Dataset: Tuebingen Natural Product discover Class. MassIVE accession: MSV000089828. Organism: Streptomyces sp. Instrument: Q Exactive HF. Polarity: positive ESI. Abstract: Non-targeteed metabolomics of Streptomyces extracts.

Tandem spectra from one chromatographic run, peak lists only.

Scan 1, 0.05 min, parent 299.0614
mass/charge,Int.
285.0276,1.00
268.9960,0.36
91.0578,0.22
283.0503,0.19
73.0474,0.13
223.0591,0.11
267.0167,0.09
93.0543,0.09
227.0399,0.08
299.0608,0.08
293.3254,0.05
89.1085,0.04

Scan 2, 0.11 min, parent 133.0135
mass/charge,Int.
88.0220,1.00
105.0702,0.14
91.0548,0.03

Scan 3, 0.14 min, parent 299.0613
mass/charge,Int.
285.0276,1.00
268.9964,0.43
91.0578,0.24
283.0499,0.21
73.0477,0.15
223.0710,0.11
227.0410,0.06
210.9329,0.05
81.9488,0.05
208.9485,0.05

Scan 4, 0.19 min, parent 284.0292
mass/charge,Int.
269.9781,1.00
91.0576,0.24
54.0420,0.17

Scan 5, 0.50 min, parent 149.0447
mass/charge,Int.
91.0579,1.00
93.0372,0.66
149.0455,0.63
73.0473,0.41
121.0288,0.28
75.0265,0.23
121.0392,0.11
75.0101,0.10
105.0708,0.10

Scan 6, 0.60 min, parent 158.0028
mass/charge,Int.
125.0026,1.00
97.0080,0.33
106.9922,0.24
98.0604,0.18
78.9976,0.07
72.0815,0.06
113.0594,0.04
95.0497,0.04
100.0758,0.04
71.0496,0.04
116.0706,0.03

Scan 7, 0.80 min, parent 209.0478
mass/charge,Int.
209.0479,1.00
153.1383,0.59
125.0706,0.52
181.1331,0.48
203.9377,0.42
70.0656,0.21
113.0708,0.21
152.0572,0.20
71.0496,0.20
69.0703,0.19
167.0546,0.17

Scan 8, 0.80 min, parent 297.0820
mass/charge,Int.
283.0298,1.00
271.0735,0.39
266.9985,0.36
91.0578,0.33
281.0497,0.17
253.0631,0.17
225.0418,0.15
219.2715,0.15
73.0474,0.14
245.0220,0.09
287.0679,0.08
265.0212,0.07
269.0578,0.06
227.0103,0.05
153.0653,0.05
252.1013,0.05
179.1177,0.04
160.0052,0.04
83.0608,0.04
231.1114,0.03
208.9996,0.03
97.0402,0.03

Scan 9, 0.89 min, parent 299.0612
mass/charge,Int.
299.0607,1.00
285.0277,0.28
283.0304,0.18
91.0577,0.11
268.9968,0.11
181.0985,0.05
60.0475,0.05
68.0920,0.05

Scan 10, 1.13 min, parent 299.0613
mass/charge,Int.
299.0612,1.00
285.0273,0.31
283.0296,0.18
220.2786,0.16
268.9972,0.11
73.0473,0.07
91.0576,0.05
92.0797,0.04
59.0806,0.04

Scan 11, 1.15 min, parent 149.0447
mass/charge,Int.
121.0285,1.00
91.0580,0.83
121.0644,0.80
149.0447,0.68
73.0472,0.46
93.0377,0.39
65.0393,0.32
75.0268,0.25
115.9703,0.16
93.0706,0.14
121.0386,0.14
133.0136,0.09
111.0441,0.09

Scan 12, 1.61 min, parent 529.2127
mass/charge,Int.
501.2180,1.00
337.0859,0.51
70.0658,0.15
193.1332,0.14
529.2114,0.09
309.0915,0.08
224.0029,0.07
224.9658,0.07
235.0185,0.06
360.1338,0.05
225.0857,0.05
524.9539,0.05
211.1444,0.05
80.9078,0.05
57.9978,0.04

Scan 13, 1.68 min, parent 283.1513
mass/charge,Int.
283.1512,1.00
268.9749,0.45
91.0575,0.08
73.0470,0.06
217.0160,0.05
185.0703,0.04
171.1175,0.04

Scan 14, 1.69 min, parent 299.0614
mass/charge,Int.
299.0607,1.00
285.0259,0.32
283.0305,0.24
284.0660,0.13
120.0813,0.10
268.9969,0.10
188.0494,0.10
271.1221,0.09
63.0599,0.05

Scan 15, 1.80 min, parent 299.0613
mass/charge,Int.
299.0605,1.00
285.0282,0.34
284.0683,0.19
283.0288,0.17
120.0809,0.12
73.0473,0.10
91.0579,0.07
292.0848,0.07
268.9957,0.06
74.0973,0.06
287.3428,0.06

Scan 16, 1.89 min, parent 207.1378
mass/charge,Int.
85.0288,1.00
123.1169,0.77
207.1361,0.75
107.0855,0.44
149.0959,0.37
179.0598,0.25
109.1011,0.23
189.1268,0.21
121.1009,0.20
147.1166,0.19
95.0855,0.15
119.0851,0.14
123.0800,0.12
137.0953,0.12
105.0699,0.11
81.0700,0.11
190.1216,0.09
147.0797,0.09
125.0594,0.09
161.1325,0.08
163.1114,0.08
93.0700,0.07
189.0534,0.07
151.0748,0.07
109.0646,0.06
161.0957,0.06
165.1265,0.06
171.1155,0.05
67.0546,0.05
101.0599,0.05
145.1002,0.05
83.0496,0.05
197.0707,0.05
57.0702,0.05
111.0445,0.04
69.0702,0.04

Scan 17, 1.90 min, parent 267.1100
mass/charge,Int.
267.1100,1.00
237.1473,0.05
69.0712,0.05

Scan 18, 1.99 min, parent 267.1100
mass/charge,Int.
208.0424,1.00
225.0687,0.24
149.0054,0.17
267.1109,0.15
166.0318,0.11
180.0474,0.07

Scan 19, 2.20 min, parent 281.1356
mass/charge,Int.
281.1355,1.00
266.9985,0.53
91.0578,0.35
251.1245,0.32
73.0473,0.23
237.1092,0.07
225.0435,0.05
265.0188,0.03
51.9453,0.03

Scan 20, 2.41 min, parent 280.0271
mass/charge,Int.
238.0164,1.00
194.0446,0.47
280.0269,0.38
210.0214,0.35

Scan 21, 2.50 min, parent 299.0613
mass/charge,Int.
281.0802,1.00
266.0569,0.51
299.0594,0.29
253.0853,0.14
285.0278,0.12
189.0544,0.11
239.0703,0.09
225.0895,0.07
119.0492,0.07
161.0600,0.07
137.0227,0.07
283.0278,0.06
151.0389,0.06
91.0579,0.05
268.9958,0.05
222.9557,0.04
235.0752,0.04
281.0527,0.03

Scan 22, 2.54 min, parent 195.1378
mass/charge,Int.
159.1170,1.00
177.1269,0.71
135.1167,0.58
195.1362,0.57
137.0958,0.56
119.0857,0.38
93.0704,0.30
121.0648,0.26
107.0858,0.25
149.1322,0.23
81.0702,0.21
85.0649,0.20
71.0495,0.19
95.0858,0.19
133.1008,0.18
109.1011,0.18
125.0957,0.16
97.0650,0.16
121.1012,0.16
135.0803,0.12
131.0849,0.11
109.0650,0.11
79.0546,0.11
105.0701,0.10
99.0441,0.10
117.0695,0.08
95.0494,0.08
177.0898,0.08
83.0495,0.07
91.0543,0.07
182.1829,0.07
180.0777,0.07
149.0962,0.07
111.0801,0.06
104.0006,0.06
182.8181,0.05

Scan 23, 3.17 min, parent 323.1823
mass/charge,Int.
323.1824,1.00
291.1552,0.24
281.0752,0.10
300.0614,0.04
311.0237,0.04
137.0953,0.03
216.1339,0.03

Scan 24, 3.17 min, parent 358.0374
mass/charge,Int.
340.0267,1.00
299.0002,0.40
358.0372,0.32
271.0053,0.12
312.0319,0.04
285.0750,0.03

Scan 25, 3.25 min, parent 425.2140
mass/charge,Int.
293.1353,1.00
263.1249,0.45
393.1884,0.34
125.0208,0.15
295.1506,0.15
218.0959,0.13
249.1450,0.12
209.0784,0.10
391.2078,0.09
425.2125,0.09
218.0689,0.08
277.1397,0.08
165.0520,0.07
375.1761,0.06
267.1192,0.06
303.3436,0.05
303.3071,0.05
245.1131,0.04
306.1800,0.04

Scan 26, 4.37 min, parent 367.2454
mass/charge,Int.
367.2445,1.00
150.0911,0.18
335.3059,0.15
195.0985,0.11
255.0645,0.06
58.0655,0.06
279.1221,0.06
365.7206,0.05
248.9523,0.05
86.0613,0.05
197.0572,0.05
181.9879,0.05
98.9339,0.05

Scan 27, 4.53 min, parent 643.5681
mass/charge,Int.
304.2994,1.00
91.0546,0.27
212.2371,0.18
58.0658,0.10

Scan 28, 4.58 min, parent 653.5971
mass/charge,Int.
304.2993,1.00
91.0546,0.30
212.2370,0.19
58.0658,0.10

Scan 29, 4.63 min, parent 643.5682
mass/charge,Int.
304.2993,1.00
91.0546,0.30
212.2370,0.20
58.0657,0.12

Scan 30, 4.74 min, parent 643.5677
mass/charge,Int.
304.2993,1.00
91.0546,0.28
212.2371,0.20
58.0657,0.11

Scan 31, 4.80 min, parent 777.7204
mass/charge,Int.
304.2993,1.00
91.0546,0.27
212.2371,0.18
58.0658,0.10

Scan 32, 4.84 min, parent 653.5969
mass/charge,Int.
304.2993,1.00
91.0546,0.32
212.2369,0.20
58.0658,0.11

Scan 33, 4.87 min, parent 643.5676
mass/charge,Int.
304.2993,1.00
91.0546,0.29
212.2372,0.20
58.0658,0.11

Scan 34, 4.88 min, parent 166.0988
mass/charge,Int.
151.0751,1.00
166.0986,0.25
123.0441,0.18

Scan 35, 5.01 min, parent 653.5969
mass/charge,Int.
304.2993,1.00
91.0546,0.30
212.2370,0.19
58.0658,0.10

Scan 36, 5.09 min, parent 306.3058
mass/charge,Int.
306.3058,1.00
92.0579,0.50
91.0546,0.49
58.0657,0.29
213.2403,0.21
214.2437,0.21
93.0612,0.11
59.0691,0.11
212.2370,0.04

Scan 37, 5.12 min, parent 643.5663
mass/charge,Int.
304.2994,1.00
91.0546,0.28
212.2372,0.20
58.0658,0.10

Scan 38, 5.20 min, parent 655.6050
mass/charge,Int.
305.3026,1.00
304.2994,0.56
91.0546,0.45
306.3060,0.45
58.0657,0.20
212.2370,0.18
213.2403,0.18
92.0579,0.17
214.2438,0.04

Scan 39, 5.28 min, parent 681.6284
mass/charge,Int.
332.3303,1.00
304.2992,0.99
91.0546,0.65
58.0657,0.26
240.2681,0.21
212.2369,0.19

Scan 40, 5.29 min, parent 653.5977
mass/charge,Int.
304.2992,1.00
91.0546,0.28
212.2370,0.19
58.0657,0.11
